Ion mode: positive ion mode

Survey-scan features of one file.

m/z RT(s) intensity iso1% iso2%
571.282 243 1.4e1 - -
143.957 243 6.1e0 - -
1151.287 243 3.6e1 - -
1749.425 243 3.2e1 - -
593.125 243 3.0e1 70 -
565.527 243 2.8e1 - -
1186.221 243 2.3e1 - -
1521.307 244 4.5e1 - -
1296.228 245 2.8e1 - -
640.279 245 6.1e0 - -
481.989 246 2.7e1 - -
451.000 246 1.8e1 - -
139.975 247 7.1e0 - -
141.958 248 3.0e1 - -
957.150 248 2.0e1 - -
156.969 248 6.9e0 - -
1747.377 249 3.9e1 - -
415.126 249 6.1e0 - -
903.173 249 5.1e0 - -
330.557 249 3.5e1 - -
591.619 249 3.3e1 - -
445.115 249 2.8e1 - -
186.966 249 2.5e1 - -
659.086 249 2.2e1 - -
1151.288 249 2.0e1 - -
310.042 249 2.0e1 - -
1168.261 249 1.2e1 - -
154.992 249 1.1e1 - -
550.150 249 7.6e0 - -
1185.241 250 4.1e1 - -
667.090 250 1.8e1 - -
341.079 251 9.1e0 - -
636.121 251 7.1e0 - -
409.213 252 2.1e1 - -
759.250 252 6.1e0 - -
141.961 252 3.7e1 - -
159.963 252 7.1e0 - -
112.022 253 1.7e1 - -
369.112 253 1.6e1 - -
610.254 253 1.4e1 - -
100.509 253 1.0e1 - -
102.089 253 9.1e0 - -
611.161 254 4.5e1 - -
130.972 254 3.8e1 - -
757.214 254 3.1e1 - -
102.021 254 9.6e0 - -
100.514 254 8.1e0 - -
171.152 254 6.1e0 - -
481.261 255 8.1e0 - -
339.077 255 4.7e1 - -
115.965 255 1.0e1 - -
612.147 256 1.2e1 - -
695.113 256 7.1e0 - -
529.041 257 3.8e1 - -
449.102 257 1.8e1 - -
528.051 257 1.2e1 - -
633.123 257 3.7e1 - -
533.174 257 2.2e1 - -
326.039 257 9.2e0 - -
169.976 257 8.4e0 - -
692.122 258 5.1e0 - -
577.156 259 3.2e1 - -
114.974 259 6.5e0 - -
102.096 260 9.9e0 - -
579.165 260 3.0e1 - -
581.159 260 1.3e1 - -
128.954 261 4.3e1 - -
141.964 261 4.0e1 - -
111.018 261 3.7e1 - -
100.509 261 1.0e1 - -
609.293 262 1.8e1 74 -
799.460 262 1.2e1 - -
337.070 262 4.3e1 - -
105.034 263 4.5e1 - -
202.092 263 3.3e1 - -
518.216 263 1.1e1 - -
147.049 263 3.0e1 - -
1515.378 263 1.2e1 - -
766.325 263 6.4e0 - -
755.193 264 3.5e1 - -
143.107 264 1.8e1 - -
801.185 264 3.4e1 - -
1381.378 264 3.3e1 - -
717.648 264 8.1e0 - -
785.197 265 3.5e1 - -
626.790 265 1.8e1 - -
1302.271 265 3.4e1 - -
786.206 265 3.2e1 - -
809.187 265 1.9e1 - -
158.002 265 1.1e1 - -
177.062 266 1.8e1 - -
155.035 267 1.9e1 - -
804.443 267 1.3e1 - -
918.391 267 6.1e0 - -
128.955 268 4.2e1 - -
593.145 268 3.2e1 - -
202.088 268 2.6e1 - -
145.928 268 1.1e1 - -
567.165 268 1.0e1 - -
159.963 268 1.0e1 - -
737.416 269 3.7e1 - -
737.742 269 1.9e1 - -
612.154 269 1.6e1 - -
111.020 270 3.6e1 - -
102.091 270 1.0e1 - -
141.961 270 4.3e1 - -
158.010 270 1.6e1 - -
515.572 270 1.5e1 - -
111.987 271 1.5e1 - -
772.390 271 9.1e0 - -
777.092 271 2.4e1 - -
700.166 271 7.1e0 - -
565.149 272 4.8e1 - -
186.962 272 3.1e1 - -
579.181 274 3.8e1 - -
772.044 274 1.3e1 - -
580.157 274 1.2e1 - -
209.091 274 6.1e0 - -
611.169 275 3.0e1 - -
171.113 275 1.4e1 - -
114.972 275 1.1e1 - -
565.162 276 3.3e1 - -
143.121 276 1.1e1 - -
462.276 276 2.5e1 - -
158.007 276 1.9e1 - -
128.951 277 4.1e1 - -
378.098 277 2.0e1 - -
117.940 277 1.2e1 - -
139.987 277 1.0e1 - -
163.136 277 3.6e1 - -
481.232 278 2.1e1 - -
159.965 278 9.1e0 - -
193.088 278 2.8e1 - -
369.123 278 2.5e1 - -
112.018 278 1.7e1 - -
559.170 279 2.6e1 - -
543.180 279 2.5e1 - -
559.157 279 1.8e1 - -
110.020 279 1.5e1 - -
596.173 280 3.1e1 - -
375.010 280 2.8e1 - -
540.249 281 2.5e1 - -
280.066 281 2.2e1 - -
344.259 281 1.9e1 - -
139.985 282 8.4e0 - -
316.049 283 1.9e1 - -
465.124 283 1.6e1 - -
341.132 283 1.3e1 - -
112.020 284 1.8e1 - -
128.955 284 4.1e1 - -
907.245 284 1.2e1 - -
182.986 284 1.2e1 - -
335.065 284 7.1e0 - -
736.398 285 2.3e1 - -
434.018 285 1.4e1 - -
699.087 285 1.2e1 - -
130.010 285 7.5e0 - -
186.960 285 3.3e1 - -
149.956 285 6.1e0 - -
480.136 286 3.2e1 - -
745.377 286 2.4e1 - -
241.885 287 9.1e0 - -
201.007 287 6.6e0 - -
677.204 287 9.2e0 - -
159.967 288 1.1e1 - -
169.975 288 8.1e0 - -
115.968 288 1.6e1 - -
691.295 288 1.1e1 - -
596.180 289 3.1e1 - -
111.987 289 1.8e1 - -
334.990 289 3.6e1 - -
758.699 289 1.7e1 - -
114.973 289 1.0e1 - -
102.094 289 6.1e0 - -
289.993 290 1.1e1 - -
854.143 290 3.6e1 - -
783.163 291 2.9e1 49 -
812.666 291 1.9e1 - -
815.213 291 1.7e1 - -
428.073 291 1.4e1 - -
1571.439 292 4.6e1 - -
1565.325 292 3.7e1 - -
1513.429 292 2.8e1 - -
648.090 292 2.8e1 - -
763.203 292 2.1e1 - -
790.182 292 1.0e1 - -
1595.338 292 3.5e1 - -
797.668 293 3.7e1 - -
827.133 293 3.3e1 50 -
158.011 294 9.1e0 - -
596.161 295 2.1e1 - -
115.963 295 1.6e1 - -
626.301 295 1.4e1 - -
626.185 295 8.1e0 - -
130.966 295 3.7e1 - -
100.510 295 8.9e0 - -
789.154 296 1.8e1 - -
677.215 296 4.6e1 - -
110.020 297 1.5e1 - -
111.518 297 6.1e0 - -
355.128 297 4.4e1 - -
128.954 298 4.9e1 - -
112.017 298 1.9e1 - -
343.113 298 1.3e1 - -
373.129 298 1.1e1 - -
115.966 299 1.2e1 - -
100.507 299 1.0e1 - -
115.971 300 1.1e1 - -
787.197 300 9.1e0 - -
624.285 300 2.5e1 - -
111.983 300 2.1e1 - -
182.973 300 1.1e1 - -
114.977 300 9.1e0 - -
189.093 301 2.7e1 - -
102.092 301 7.1e0 - -
393.203 301 6.1e0 - -
569.815 302 3.4e1 53 -
738.114 302 2.7e1 - -
154.992 303 1.7e1 - -
186.958 304 4.1e1 - -
131.085 304 2.0e1 - -
110.018 304 1.6e1 - -
347.080 304 4.2e1 - -
143.961 304 8.1e0 - -
509.136 305 3.8e1 - -
102.020 305 9.1e0 - -
594.285 306 3.7e1 - -
442.235 306 2.6e1 - -
145.933 306 1.6e1 - -
177.060 307 1.9e1 - -
371.194 307 7.9e0 - -
570.201 308 3.0e1 - -
838.737 308 2.3e1 - -
171.993 308 1.2e1 - -
159.961 308 1.6e1 - -
115.967 310 1.5e1 - -
100.507 310 1.1e1 - -
594.278 311 2.6e1 - -
102.088 311 5.8e0 - -
378.241 311 1.4e1 - -
595.292 312 1.4e1 - -
565.165 312 1.0e1 - -
311.142 312 1.2e1 - -
182.983 313 1.3e1 - -
449.111 313 1.0e1 - -
209.155 313 2.0e1 - -
156.976 313 1.6e1 - -
158.002 313 1.6e1 - -
550.247 314 3.2e1 - -
401.162 314 2.4e1 - -
154.990 314 1.3e1 - -
220.166 314 1.0e1 - -
551.262 314 8.1e0 - -
111.022 315 4.2e1 - -
158.005 315 1.7e1 - -
100.511 316 9.8e0 - -
143.962 316 9.6e0 - -
633.093 317 2.9e1 - -
801.239 317 1.2e1 - -
591.064 317 9.1e0 - -
112.957 317 8.1e0 - -
1041.174 317 3.5e1 - -
522.242 317 2.7e1 - -
1241.397 317 2.2e1 - -
876.140 318 1.3e1 - -
523.268 318 9.1e0 - -
592.052 318 4.9e1 - -
497.583 318 1.1e1 - -
509.115 319 1.7e1 - -
605.088 319 1.4e1 - -
758.193 319 1.2e1 - -
211.097 319 1.0e1 - -
799.181 320 2.8e1 - -
191.149 320 8.8e0 - -
343.126 320 6.7e0 - -
112.961 321 1.6e1 - -
171.992 322 9.1e0 - -
114.979 322 8.1e0 - -
431.174 322 7.1e0 - -
128.957 322 4.5e1 - -
169.973 322 1.1e1 - -
802.263 322 7.1e0 - -
111.987 323 2.4e1 - -
815.206 323 1.5e1 - -
836.261 323 2.2e1 - -
185.114 323 1.3e1 - -
159.961 323 8.1e0 - -
259.112 323 7.7e0 - -
520.237 324 4.3e1 - -
112.019 324 2.8e1 - -
145.924 324 1.0e1 - -
684.189 325 1.7e1 - -
102.022 325 7.2e0 - -
186.959 326 4.6e1 - -
149.023 326 1.1e1 - -
177.058 326 8.9e0 - -
145.934 327 1.0e1 - -
258.891 327 6.1e0 - -
686.205 327 1.2e1 - -
799.196 327 6.1e0 - -
741.206 328 2.0e1 - -
179.073 328 6.1e0 - -
175.149 329 2.4e1 - -
169.977 329 1.7e1 - -
597.281 329 7.4e0 - -
117.934 329 7.1e0 - -
130.014 330 9.1e0 - -
963.276 330 2.0e1 - -
772.210 330 1.6e1 - -
712.196 330 9.1e0 - -
156.966 330 9.1e0 - -
672.200 331 1.4e1 - -
655.190 331 7.1e0 - -
755.271 331 3.1e1 - -
773.228 331 1.4e1 - -
681.196 332 1.4e1 - -
158.007 332 1.7e1 - -
747.203 332 1.6e1 - -
717.214 332 1.3e1 - -
100.509 332 1.2e1 - -
825.731 332 8.1e0 - -
112.957 333 1.6e1 - -
110.019 333 2.0e1 - -
803.223 333 1.1e1 - -
111.524 334 6.1e0 - -
802.238 334 3.2e1 - -
823.085 335 1.1e1 - -
102.095 335 7.1e0 - -
186.961 336 4.1e1 - -
773.184 336 7.1e0 - -
743.260 337 7.1e0 - -
720.216 338 3.1e1 - -
171.997 338 1.1e1 - -
600.327 338 2.4e1 - -
169.982 338 1.7e1 - -
721.230 339 1.4e1 - -
113.021 339 9.1e0 - -
815.202 339 6.1e0 - -
112.956 340 1.2e1 - -
100.508 340 1.5e1 - -
139.990 340 1.4e1 - -
208.946 341 7.1e0 - -
110.017 341 1.7e1 - -
491.109 341 8.1e0 - -
741.208 342 2.7e1 - -
171.992 342 1.9e1 - -
711.201 342 1.8e1 - -
515.262 343 2.1e1 - -
100.513 343 1.4e1 - -
154.995 343 1.4e1 - -
772.214 344 3.9e1 - -
457.227 344 6.1e0 - -
186.963 345 3.8e1 - -
156.971 345 1.3e1 - -
331.085 346 3.6e1 - -
330.082 346 3.1e1 - -
143.963 346 1.1e1 - -
145.929 347 1.4e1 - -
117.964 347 7.1e0 - -
186.959 347 3.6e1 - -
289.208 347 7.5e0 - -
331.206 347 7.3e0 - -
580.154 348 3.6e1 - -
271.198 348 1.8e1 - -
172.001 349 1.1e1 - -
177.053 349 8.1e0 - -
831.170 350 2.2e1 - -
719.214 350 2.1e1 - -
100.508 350 1.5e1 - -
493.135 350 1.4e1 - -
565.169 350 8.1e0 - -
754.233 350 2.1e1 - -
100.512 350 1.2e1 - -
114.972 350 1.1e1 - -
1126.739 351 6.8e0 - -
1123.061 352 3.3e1 - -
329.987 353 4.6e1 - -
171.148 354 1.6e1 - -
111.519 354 9.3e0 - -
689.213 354 1.7e1 - -
358.147 355 2.4e1 - -
158.008 355 2.0e1 - -
143.959 355 1.3e1 - -
1141.284 356 8.1e0 - -
1023.465 357 1.8e1 - -
114.968 357 8.1e0 - -
182.981 357 1.4e1 - -
801.229 357 1.0e1 - -
685.185 358 1.2e1 - -
1025.083 358 1.2e1 - -
211.134 359 3.0e1 - -
115.966 359 1.9e1 - -
1462.621 360 1.0e1 - -
156.968 361 1.6e1 - -
111.522 361 9.1e0 - -
673.241 361 1.4e1 - -
469.116 362 3.9e1 - -
776.216 363 1.7e1 - -
110.018 363 1.7e1 - -
100.509 363 1.1e1 - -
